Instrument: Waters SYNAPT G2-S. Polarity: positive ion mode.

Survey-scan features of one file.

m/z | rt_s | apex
523.598 | 991 | 7.3e2
437.312 | 991 | 6.4e2
481.285 | 991 | 6.1e2
752.243 | 991 | 5.9e2
761.568 | 991 | 5.8e2
268.996 | 991 | 5.4e2
584.470 | 991 | 4.2e2
323.199 | 995 | 8.3e2
496.268 | 995 | 6.7e2
354.284 | 995 | 6.6e2
665.459 | 995 | 5.9e2
490.051 | 1000 | 7.7e2
789.625 | 1000 | 7.4e2
311.205 | 1000 | 6.3e2
556.434 | 1000 | 6.2e2
765.665 | 1000 | 5.2e2
224.063 | 1000 | 5.0e2
663.626 | 1000 | 4.4e2
220.134 | 1000 | 3.8e2
762.215 | 1003 | 8.0e3
551.629 | 1003 | 4.5e3
760.573 | 1003 | 6.9e2
696.435 | 1003 | 6.6e2
806.722 | 1003 | 5.9e2
849.779 | 1003 | 4.7e2
413.265 | 1003 | 4.5e2
282.279 | 1003 | 4.5e2
495.438 | 1003 | 4.3e2
209.164 | 1008 | 1.6e3
223.217 | 1008 | 7.0e2
256.262 | 1008 | 6.4e2
745.538 | 1008 | 6.0e2
210.155 | 1008 | 5.9e2
439.203 | 1008 | 5.8e2
151.097 | 1008 | 5.3e2
612.180 | 1012 | 1.0e4
787.607 | 1012 | 1.2e3
519.136 | 1012 | 1.1e3
252.197 | 1012 | 5.8e2
175.133 | 1012 | 5.3e2
